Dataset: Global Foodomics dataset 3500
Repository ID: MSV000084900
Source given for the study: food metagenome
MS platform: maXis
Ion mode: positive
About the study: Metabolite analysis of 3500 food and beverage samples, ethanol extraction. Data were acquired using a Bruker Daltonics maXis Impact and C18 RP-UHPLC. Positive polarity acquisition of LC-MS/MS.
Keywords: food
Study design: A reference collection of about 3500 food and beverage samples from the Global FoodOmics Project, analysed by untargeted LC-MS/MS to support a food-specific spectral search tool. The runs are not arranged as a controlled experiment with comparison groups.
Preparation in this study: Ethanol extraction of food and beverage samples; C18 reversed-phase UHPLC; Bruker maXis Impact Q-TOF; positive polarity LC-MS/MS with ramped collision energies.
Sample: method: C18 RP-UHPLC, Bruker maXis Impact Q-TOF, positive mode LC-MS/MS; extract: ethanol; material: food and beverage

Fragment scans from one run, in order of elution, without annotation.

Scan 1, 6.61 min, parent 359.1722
large: 131.0016, 147.0321, 149.0117, 156.0357, 278.1449, 311.0616, 337.2056, 359.1730 | small: 98.9772, 158.9993, 167.0234, 177.0075, 182.0312, 191.0246, 203.0230, 228.0579, 237.0624, 293.0562

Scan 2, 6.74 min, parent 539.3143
large: 146.9825, 337.2729, 338.2786, 483.2477, 537.3046 | small: 86.0973, 104.1054, 164.9913, 184.0750, 240.0971, 337.2075, 355.2189, 359.1667, 484.2523, 539.3074

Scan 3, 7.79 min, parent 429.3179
large: 429.3190 | small: 160.0778, 398.3365, 410.3429, 411.3419

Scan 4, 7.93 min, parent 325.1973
large: 186.2223, 325.1941

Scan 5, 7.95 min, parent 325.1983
large: 186.2207, 187.2273, 325.1980

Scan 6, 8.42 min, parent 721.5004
large: 184.0742, 595.4735, 721.5074 | small: 91.0538, 95.0872, 121.1031, 183.0435, 185.0750, 261.2141, 335.2581, 365.1053, 577.5247, 578.5262, 596.4799

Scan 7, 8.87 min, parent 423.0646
large: 144.0801 | small: 145.0848, 203.0524, 365.1028, 406.3103

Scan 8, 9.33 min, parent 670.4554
large: 670.4537 | small: 389.2508, 447.2844, 531.3704, 575.5013, 622.0297

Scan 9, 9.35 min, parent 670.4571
large: 670.4548 | small: 365.1025, 389.2543, 447.2967, 575.5098, 622.0281

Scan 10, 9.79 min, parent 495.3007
large: 495.3001 | small: 184.0720, 242.2857, 363.2031

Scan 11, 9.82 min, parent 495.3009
large: 495.3013 | small: 270.3138

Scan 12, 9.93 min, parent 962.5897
large: 962.5897 | small: 335.2573, 337.2714, 338.2761, 681.3470, 682.3464, 683.3629, 684.3666, 799.5433

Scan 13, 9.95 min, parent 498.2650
large: 495.5698, 496.5687 | small: 85.0302, 95.0852, 97.0292, 127.0402, 174.9928, 186.9976, 189.0053, 191.0035, 199.0014, 203.0203, 225.0431, 239.0524, 279.0890, 337.1656, 337.2807, 494.5648

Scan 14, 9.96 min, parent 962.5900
large: 962.5897 | small: 337.2718, 681.3461, 682.3535, 683.3599, 684.3635, 799.5353

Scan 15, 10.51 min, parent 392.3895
large: 392.3907 | small: 109.1002, 150.1272, 164.1414, 168.1369, 178.1608, 304.2975, 318.3186, 332.3285, 375.3852

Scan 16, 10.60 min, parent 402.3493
large: 136.0517, 137.0592, 138.0664, 177.0906, 402.3498 | small: 109.0651, 139.0698, 149.0586, 150.0670, 163.0753, 178.0941, 191.1060

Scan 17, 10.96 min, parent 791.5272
large: 791.5275 | small: 184.0733, 185.0757, 337.2764, 477.3521, 483.2895, 507.2884, 511.2849, 512.2840, 513.2950, 535.2888, 536.2914, 615.4946, 616.5032, 657.5093, 787.5859, 788.5818, 789.5574

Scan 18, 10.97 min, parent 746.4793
large: 148.9969, 597.4895, 619.4680, 620.4752, 746.4801 | small: 167.0081, 465.2361, 466.2385, 467.2534, 598.4878, 600.5059, 601.5135, 602.5085, 621.4817

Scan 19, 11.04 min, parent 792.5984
large: 792.5963 | small: 184.0724, 185.0731, 186.0761, 331.2574, 337.2705, 467.3772, 482.3088, 789.5484, 790.5754

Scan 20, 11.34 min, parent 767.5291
large: 767.5278 | small: 151.0768, 164.0072, 262.2526, 282.2809, 313.2737, 314.2745, 467.3019, 483.2980, 511.2868, 512.2911, 513.2999, 591.4984, 592.5061, 592.5662, 610.5746, 643.5234, 765.5441

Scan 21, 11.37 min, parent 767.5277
large: 511.2914, 767.5261 | small: 109.1006, 170.9781, 175.1486, 313.2740, 339.2928, 365.1093, 467.2687, 487.2229, 512.2961, 591.4975, 592.5738, 597.4816, 599.4717, 601.4357, 765.4653, 765.5450

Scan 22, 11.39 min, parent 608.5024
large: 608.5029 | small: 115.9660, 303.2215, 306.2796, 307.2804, 328.2563, 329.2818, 365.1083, 605.4369

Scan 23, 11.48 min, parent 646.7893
large: 621.4080

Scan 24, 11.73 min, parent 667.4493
large: 667.4496 | small: 165.0893, 365.1048, 389.2586, 417.2482, 510.3300, 601.4781, 621.4241, 662.9136, 664.5519

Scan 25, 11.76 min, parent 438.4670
large: 438.4668 | small: 184.1684, 186.1820, 214.2161, 228.2297, 242.2487, 256.2624, 436.4528

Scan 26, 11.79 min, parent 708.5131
large: 495.2674, 551.3286, 552.3329, 607.3915, 608.3947, 663.4543, 664.4567 | small: 365.1032, 439.2054, 496.2710, 553.3372, 573.4871, 609.3993, 639.4984, 665.4622

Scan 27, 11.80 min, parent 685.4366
large: 685.4369 | small: 665.4608

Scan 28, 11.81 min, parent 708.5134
large: 495.2665, 496.2687, 551.3292, 552.3328, 607.3916, 608.3959, 663.4545, 664.4584 | small: 365.1063, 439.2009, 497.2726, 553.3334, 609.4034, 665.4594

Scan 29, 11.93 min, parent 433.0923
large: 203.0528, 365.1077 | small: 185.0417, 366.1106, 431.3015

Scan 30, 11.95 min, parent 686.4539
large: 615.4962, 616.4995, 686.4526 | small: 90.9775, 475.2905, 617.5022

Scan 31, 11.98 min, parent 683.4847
large: 615.4963, 616.4995 | small: 90.9766, 617.5001

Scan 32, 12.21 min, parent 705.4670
large: 365.1079, 641.5123, 703.5524, 705.4648 | small: 149.0007, 387.0959, 394.2479, 475.2870, 642.5089, 649.4129

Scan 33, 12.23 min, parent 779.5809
large: 184.0732, 779.5803 | small: 181.0851, 185.0762, 477.3565, 478.3561, 499.3409, 500.3467, 599.5126, 600.5066, 621.4869, 622.4949, 641.5170, 642.5113

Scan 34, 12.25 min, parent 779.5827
large: 184.0733, 779.5814 | small: 181.0814, 185.0771, 365.1020, 477.3568, 478.3561, 499.3405, 500.3410, 599.5010, 600.5087, 621.4865, 622.4886, 641.5121, 642.5104

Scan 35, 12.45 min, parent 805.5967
large: 805.5951 | small: 146.9808, 207.0979, 503.3704, 504.3741, 525.3561, 526.3585, 597.4925, 599.5095, 600.5090, 619.4720, 620.4771, 621.4790, 622.4856, 743.4666, 744.4656, 802.5375, 803.5463

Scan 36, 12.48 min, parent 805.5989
large: 802.5297, 805.5961 | small: 146.9817, 207.1000, 525.3579, 526.3630, 597.4884, 599.5136, 619.4653, 620.4738, 621.4818, 639.5502, 743.4633, 744.4710, 749.5154, 802.5988, 803.5405, 803.5864

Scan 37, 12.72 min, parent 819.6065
large: 819.6113 | small: 221.1127, 502.3931, 517.3976, 539.3751, 540.3718, 541.3826, 599.5074, 600.5069, 621.4865, 817.5936

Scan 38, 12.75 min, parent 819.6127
large: 819.6118 | small: 221.1153, 222.1248, 517.3885, 518.3977, 539.3763, 540.3775, 541.3855, 599.5063, 600.5139, 621.4956, 622.4903, 817.5941

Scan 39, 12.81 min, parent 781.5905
large: 184.0733, 781.5944 | small: 185.0738, 501.3557

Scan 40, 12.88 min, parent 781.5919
large: 184.0739, 781.5984 | small: 185.0761, 477.3610, 499.3395, 500.3385, 501.3556, 623.4990, 643.5288, 644.5282

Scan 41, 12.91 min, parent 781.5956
large: 184.0725, 781.5963 | small: 181.0796, 185.0760, 477.3618, 479.3740, 480.3792, 499.3412, 500.3477, 501.3571, 601.5140, 602.5242, 623.5078, 624.5075, 643.5264, 644.5305

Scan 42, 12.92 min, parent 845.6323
large: 845.6279 | small: 247.1298, 565.3868, 566.3973, 621.4832, 643.5410, 781.5988, 843.5046, 843.5657, 843.6190, 844.0657

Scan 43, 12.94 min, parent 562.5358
large: 480.4542, 562.5344 | small: 149.1332, 300.2726, 330.3198, 452.4232, 481.4616, 559.5186, 560.5251

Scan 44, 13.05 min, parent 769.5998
large: 769.5966 | small: 195.0029, 195.0983, 325.2104, 326.2099, 365.1044, 467.2537, 467.3772, 489.2373, 489.3546, 490.3622, 491.3759, 513.3548, 514.3660, 575.5134, 597.4784, 598.4879, 767.4634

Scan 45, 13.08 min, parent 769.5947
large: 769.5964 | small: 195.0033, 195.0987, 198.9749, 239.2448, 365.1067, 467.2573, 467.3765, 489.2370, 489.3561, 490.3632, 513.3538, 514.3691, 575.5031, 576.4980, 597.4850, 598.4901, 767.4783

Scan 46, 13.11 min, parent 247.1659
large: 124.0854, 148.0861 | small: 124.0547, 125.0880, 165.1119, 206.1319
